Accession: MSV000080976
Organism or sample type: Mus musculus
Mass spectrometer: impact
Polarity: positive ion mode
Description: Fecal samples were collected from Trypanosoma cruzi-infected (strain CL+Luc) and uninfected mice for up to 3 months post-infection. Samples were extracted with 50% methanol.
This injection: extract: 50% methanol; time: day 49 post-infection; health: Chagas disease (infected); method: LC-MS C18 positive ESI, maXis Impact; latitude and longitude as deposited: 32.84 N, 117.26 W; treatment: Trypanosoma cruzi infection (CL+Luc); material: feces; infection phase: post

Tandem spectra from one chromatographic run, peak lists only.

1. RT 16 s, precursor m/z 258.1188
84.086 138
86.102 222
98.990 141
104.112 562
124.044 57
125.004 999
130.091 35
142.053 38
147.019 52
156.982 30
166.067 64
174.991 49
184.077 541
185.080 42
195.117 73
213.004 32
213.128 34
236.944 57

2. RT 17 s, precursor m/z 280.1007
84.085 88
86.102 158
98.982 46
104.111 268
130.091 42
143.023 52
146.988 41
150.084 50
151.128 75
158.037 38
161.032 53
172.959 39
173.032 44
221.022 999
222.026 77
236.946 98
237.031 39
254.955 61

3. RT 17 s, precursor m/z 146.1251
67.061 22
84.050 433
84.086 999
85.092 78
86.103 33
87.049 171
98.982 24
100.117 231
102.097 46
130.090 36
138.970 21

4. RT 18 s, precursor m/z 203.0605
84.085 130
84.966 234
100.081 117
113.013 109
120.960 141
135.004 148
138.968 429
144.988 170
148.966 136
153.014 139
156.981 999
162.997 478
164.997 145
174.989 963
175.990 120
176.989 121
179.996 153
198.006 147

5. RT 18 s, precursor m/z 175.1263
70.072 999
84.087 148
84.966 266
87.000 76
98.066 88
98.983 112
113.074 156
116.076 200
118.927 104
128.024 87
130.103 260
133.991 75
136.939 164
138.969 107
146.035 96
154.946 154
156.975 81
159.080 117

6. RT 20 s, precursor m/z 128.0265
68.989 86
82.019 83
84.086 219
84.965 999
86.998 411
87.999 75
88.995 66
96.993 59
102.975 134
105.008 500
106.011 51
107.006 49
118.041 96
120.986 138
123.018 148

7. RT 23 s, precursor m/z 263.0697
98.981 414
101.013 203
116.990 194
119.023 343
122.076 999
129.008 330
131.023 343
143.024 274
144.053 473
147.018 582
155.023 506
161.034 293
162.998 338
171.018 216
173.034 507
185.032 216
190.993 457
218.987 629

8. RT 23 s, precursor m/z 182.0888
91.060 999
95.054 387
105.048 113
107.054 181
109.070 72
113.013 85
118.070 91
119.054 690
123.049 468
131.024 174
136.081 706
138.968 67
138.996 72
147.050 83
149.034 220
156.980 191
157.006 62
174.990 212

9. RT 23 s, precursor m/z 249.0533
84.965 180
98.980 142
101.013 359
110.981 141
119.024 785
129.007 621
131.022 141
137.032 150
143.023 633
147.019 999
149.017 147
156.980 192
161.034 667
173.034 126
174.993 390
184.972 126
189.025 153
193.006 137

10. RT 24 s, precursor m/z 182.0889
91.059 999
95.055 493
105.049 76
107.055 203
113.013 67
119.055 628
123.048 534
131.024 151
136.080 739
136.935 61
137.084 76
138.996 80
147.049 83
149.033 156
154.991 64
156.980 67
157.005 87
174.990 116

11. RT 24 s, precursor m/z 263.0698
98.981 209
101.014 190
119.024 287
122.076 999
129.008 307
131.023 215
137.033 124
143.023 161
144.053 438
145.041 126
147.018 562
155.024 254
161.034 207
171.017 160
173.033 427
185.033 154
190.994 128
218.987 200

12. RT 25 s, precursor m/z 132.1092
69.076 93
84.087 206
84.966 217
86.102 999
86.997 65

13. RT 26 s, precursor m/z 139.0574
66.041 51
77.043 40
93.050 999
94.047 74
95.065 166
98.979 38
103.060 92
105.049 93
110.040 223
118.926 41
119.040 210
120.046 45
121.044 626
121.069 55
122.048 49
136.936 58
137.050 401
139.054 203

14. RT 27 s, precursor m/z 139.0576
66.041 52
82.046 35
91.061 50
92.029 36
92.063 28
93.050 999
94.049 76
95.065 105
103.059 106
105.050 59
110.040 189
119.040 267
121.044 544
121.069 51
122.047 62
136.936 40
137.050 348
139.054 205

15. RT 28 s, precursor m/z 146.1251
70.072 86
84.050 247
84.087 642
84.965 51
85.053 59
85.094 427
86.100 55
100.118 999
101.122 69

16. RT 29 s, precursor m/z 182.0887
77.044 41
84.087 39
91.060 999
92.063 68
95.054 346
103.059 31
105.049 98
107.053 159
109.069 58
118.069 71
119.054 461
120.058 33
123.049 436
131.022 52
136.080 506
147.048 59
149.033 56
156.981 41

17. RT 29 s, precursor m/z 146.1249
70.072 119
84.051 380
84.087 877
85.095 428
86.104 45
100.117 999
101.119 59

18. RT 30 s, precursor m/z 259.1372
84.086 999
84.965 65
86.102 138
113.013 80
125.005 107
130.055 178
130.090 82
131.024 136
132.107 90
142.055 121
149.034 170
168.106 113
170.087 145
174.991 95
195.115 373
210.990 67
213.129 473
231.039 110

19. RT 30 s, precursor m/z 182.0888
77.045 36
91.059 999
92.062 47
95.054 480
103.059 33
105.050 128
107.054 179
109.070 60
118.069 64
119.054 558
120.058 32
123.049 447
131.023 45
136.080 639
137.083 39
147.048 69
149.034 70
174.991 35

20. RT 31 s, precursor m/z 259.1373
84.050 75
84.087 999
86.103 219
114.059 68
125.004 65
130.054 205
130.092 94
131.023 134
142.056 81
149.033 81
168.106 137
170.086 256
174.990 127
193.006 71
195.118 478
196.118 75
213.127 440
231.040 114

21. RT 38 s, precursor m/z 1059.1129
121.069 999
122.073 101
138.096 762
139.099 82
922.009 388
923.013 91
924.015 24

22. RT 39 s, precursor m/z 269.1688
84.048 75
84.086 138
110.076 802
119.052 94
121.070 111
122.075 124
136.067 753
136.937 88
137.050 999
138.115 95
150.059 79
152.060 93
156.078 116
172.955 122
173.029 84
174.991 106
222.170 79
267.193 107

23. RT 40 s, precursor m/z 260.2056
70.072 62
84.049 203
84.087 999
85.090 84
86.102 302
98.988 65
104.113 91
125.004 130
129.107 50
130.055 343
130.092 175
147.081 85
168.109 61
170.084 92
184.078 54
195.116 228
196.118 53
213.128 127

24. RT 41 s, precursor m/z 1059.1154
121.070 999
122.073 120
138.096 832
139.100 79
922.012 388
923.016 62
924.021 13

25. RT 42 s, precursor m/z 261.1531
84.050 254
84.087 999
85.090 137
86.102 470
102.061 107
114.062 103
129.106 156
130.055 502
130.091 204
131.058 122
142.056 115
147.082 167
147.117 86
148.064 109
170.086 142
195.117 240
213.125 170
246.088 127

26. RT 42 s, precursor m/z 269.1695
70.072 82
83.067 62
84.086 165
110.077 669
116.074 52
120.086 60
122.076 95
123.047 80
136.067 999
137.050 809
138.054 47
147.117 58
149.016 67
150.060 89
152.060 136
165.059 83
190.968 52
222.170 107

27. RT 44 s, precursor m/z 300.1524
84.086 135
86.103 69
93.077 62
95.055 42
108.052 38
110.075 96
121.069 999
122.075 73
130.091 47
136.063 54
147.117 43
150.097 128
151.100 56
162.081 40
174.986 43
187.077 43
282.137 145
300.148 42

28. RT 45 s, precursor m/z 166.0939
77.045 24
79.059 47
84.965 120
91.060 66
93.075 77
95.055 65
102.049 15
102.975 37
103.059 666
104.063 47
105.050 102
106.054 12
107.053 23
118.068 21
119.078 23
120.086 999
121.087 48
138.996 14

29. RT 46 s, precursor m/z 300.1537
84.048 61
84.086 106
86.101 85
103.062 73
110.075 67
120.085 63
121.070 999
122.072 99
129.110 49
136.071 65
140.076 51
143.121 98
150.097 160
151.097 51
162.080 71
210.089 59
255.065 48
282.136 183

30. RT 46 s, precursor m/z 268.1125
70.070 39
84.085 108
110.075 93
120.047 44
123.049 44
130.090 71
135.036 40
136.067 999
136.934 46
137.050 547
137.112 227
138.054 47
150.059 106
152.061 110
221.169 481
222.171 64
234.954 47
266.189 136

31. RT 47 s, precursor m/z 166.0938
77.044 40
79.060 43
84.965 27
91.060 81
93.075 56
95.055 43
102.052 17
103.059 797
104.063 53
105.050 117
107.054 23
118.070 20
119.078 16
120.086 999
121.089 69

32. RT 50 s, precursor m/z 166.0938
77.044 34
79.060 41
84.965 11
91.060 81
93.075 66
95.055 53
102.051 14
103.059 767
104.063 54
105.049 114
107.054 23
118.070 16
119.077 20
120.086 999
121.089 79

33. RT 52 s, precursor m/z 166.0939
77.044 36
79.060 47
84.966 16
91.060 81
93.075 62
95.054 53
102.051 15
103.059 776
104.063 58
105.050 121
107.054 18
118.070 17
119.077 24
120.086 999
121.089 69

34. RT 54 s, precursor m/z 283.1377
84.087 116
110.076 85
120.085 335
123.095 107
130.092 73
135.035 150
136.080 297
144.087 82
146.064 358
150.081 66
152.061 999
153.047 120
162.062 88
165.061 115
170.063 91
182.085 102
188.075 251
263.908 84

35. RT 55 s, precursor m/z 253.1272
84.086 140
86.101 98
118.070 97
119.052 103
120.086 295
123.048 157
130.091 119
136.079 555
137.050 203
141.107 103
144.048 114
149.073 110
161.076 169
162.060 112
165.059 343
198.935 146
216.943 153
234.955 999

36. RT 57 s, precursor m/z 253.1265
84.048 120
84.086 283
91.059 106
120.085 304
123.048 230
129.105 158
130.093 180
136.080 793
137.051 294
144.049 121
147.048 158
149.076 151
161.076 122
165.059 330
198.935 121
216.941 128
234.954 999
236.952 121

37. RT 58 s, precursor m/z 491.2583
110.098 207
112.115 308
127.091 403
129.142 193
147.115 268
167.093 200
169.102 999
187.152 254
199.110 268
201.073 641
202.075 241
218.098 220
222.164 205
223.169 272
240.174 837
272.142 254
306.137 529
417.164 191

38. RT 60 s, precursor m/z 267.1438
70.073 79
84.086 84
86.104 95
103.059 71
110.076 148
120.049 310
120.086 999
122.076 55
123.047 83
136.064 65
136.935 72
137.049 244
147.115 53
150.061 142
152.061 385
172.958 59
191.049 68
221.170 64

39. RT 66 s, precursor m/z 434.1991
112.044 112
127.091 292
159.063 221
169.101 999
170.101 147
183.115 145
201.073 694
240.172 135
246.033 100
257.199 212
267.185 99
272.143 244
289.169 115
306.130 210
323.161 458
374.174 147
392.182 449
416.181 167

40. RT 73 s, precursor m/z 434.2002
127.090 335
151.091 124
159.065 207
169.102 999
183.114 131
201.073 696
235.062 232
240.176 206
246.031 123
257.199 287
272.147 180
289.172 134
306.134 237
323.159 373
374.172 240
392.179 391
416.178 197
417.165 165

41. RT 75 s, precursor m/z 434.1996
127.091 306
159.063 171
169.101 999
183.117 163
201.073 910
235.062 280
240.174 195
257.198 267
267.184 157
272.147 244
289.174 211
304.117 137
306.132 172
323.160 377
324.164 138
374.170 184
392.181 516
416.182 255

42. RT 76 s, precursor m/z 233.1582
74.067 934
84.050 213
86.102 999
110.077 169
132.107 416
142.129 160
174.991 159
187.149 159
198.933 252
212.928 118
216.943 426

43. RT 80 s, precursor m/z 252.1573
70.071 42
86.103 57
123.049 51
137.052 84
174.989 93
175.122 45
188.980 44
198.933 150
216.946 286
234.954 999
235.952 101
236.948 53

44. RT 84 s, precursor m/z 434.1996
112.045 137
127.092 379
159.064 184
169.101 999
183.116 120
201.073 921
235.060 168
240.174 248
257.201 267
272.146 228
289.171 149
304.116 122
306.132 192
323.158 392
374.169 191
392.180 497
416.180 263
417.170 124

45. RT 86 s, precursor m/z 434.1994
112.044 115
112.116 104
127.091 375
129.141 108
159.063 150
169.101 999
170.104 117
201.073 688
235.062 106
240.174 151
257.201 174
272.146 141
289.171 134
306.134 125
323.159 320
374.169 126
392.180 251
416.182 193

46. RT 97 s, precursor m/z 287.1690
84.088 185
86.104 73
110.076 80
118.070 110
130.068 158
130.091 83
132.084 131
143.075 125
144.084 271
145.088 70
146.065 988
147.069 150
159.096 204
170.064 203
188.075 999
189.080 130
262.946 64
263.910 136

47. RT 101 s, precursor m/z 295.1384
84.086 62
86.103 35
102.060 31
103.060 129
110.076 30
120.086 999
121.088 137
129.108 32
130.057 61
136.081 31
148.065 82
149.068 28
200.952 31
286.903 26

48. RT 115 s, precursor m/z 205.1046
115.060 160
117.064 200
118.070 865
130.071 183
132.086 380
138.967 63
140.986 64
142.069 279
143.077 420
144.085 386
146.064 999
156.980 158
159.095 178
162.060 129
170.064 127
174.988 235
184.974 112
188.076 158

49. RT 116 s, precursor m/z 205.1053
91.060 69
115.060 151
117.063 93
118.070 672
130.069 108
132.085 275
142.069 163
143.077 298
144.084 352
146.065 999
155.065 85
156.978 108
159.095 139
162.059 68
170.065 171
174.988 147
184.973 72
188.075 143

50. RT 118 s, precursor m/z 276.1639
86.100 48
120.086 50
132.107 99
136.081 136
143.123 48
146.065 45
169.937 60
170.968 56
198.936 98
213.926 49
216.944 159
234.954 999
235.955 65
236.950 91
252.966 287

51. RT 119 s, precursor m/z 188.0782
84.085 65
86.102 48
91.059 250
115.059 522
116.064 128
117.063 203
118.070 999
119.069 78
142.069 407
143.077 788
144.049 49
144.085 241
146.065 340
170.064 141
176.983 86

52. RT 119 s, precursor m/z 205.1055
91.060 62
115.059 163
117.064 109
118.070 999
119.072 81
130.070 175
132.085 299
142.069 307
143.077 384
144.085 399
146.065 863
159.097 166
160.081 44
162.060 44
170.064 193
174.989 82
184.974 38
188.075 199

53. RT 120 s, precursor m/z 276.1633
86.101 61
91.061 54
132.106 120
136.079 122
143.123 126
169.937 55
175.123 68
188.979 74
216.945 209
217.947 72
234.955 999
235.954 113
236.957 123
248.938 70
252.965 394
253.964 59
254.956 67
257.975 55

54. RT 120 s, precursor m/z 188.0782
84.088 150
84.965 92
91.060 231
115.059 410
116.058 59
117.064 199
118.069 999
119.072 76
130.071 54
130.092 54
140.963 73
142.069 290
143.077 656
144.049 66
144.084 356
145.089 54
146.065 314
170.064 104

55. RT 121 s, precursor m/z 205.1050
91.059 62
115.058 135
117.063 127
118.070 972
119.073 63
130.069 175
131.077 41
132.086 305
142.069 263
143.077 520
144.085 496
146.065 999
155.064 51
159.096 218
170.064 174
174.989 103
184.973 49
188.075 157

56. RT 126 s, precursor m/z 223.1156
103.059 140
118.071 50
120.086 999
131.005 51
174.990 126
184.972 66

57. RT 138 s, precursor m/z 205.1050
91.059 75
115.059 179
116.063 32
117.063 140
118.070 999
119.074 86
130.070 191
132.085 286
142.070 218
143.077 449
144.085 490
146.064 951
147.067 51
159.095 137
160.080 33
170.064 176
174.989 44
188.074 128

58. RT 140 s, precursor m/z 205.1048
91.060 82
115.059 170
117.063 137
118.070 986
119.073 54
130.070 187
131.075 35
132.085 345
142.070 211
143.077 421
144.085 447
145.088 34
146.065 999
147.068 39
155.064 50
159.096 144
170.064 156
188.075 146

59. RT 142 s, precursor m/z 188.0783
84.087 37
91.059 260
115.059 429
116.064 85
117.063 179
118.070 999
119.073 51
127.058 25
132.086 41
136.957 35
142.070 260
143.077 919
144.083 294
145.071 30
146.065 322
147.069 25
155.065 73
170.065 131

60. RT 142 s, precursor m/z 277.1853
70.070 127
91.059 65
100.081 320
116.077 277
118.091 238
119.053 121
120.085 209
130.090 68
136.080 705
169.938 72
170.965 84
195.914 70
198.934 165
216.944 140
234.955 999
235.958 138
236.954 96
252.964 284
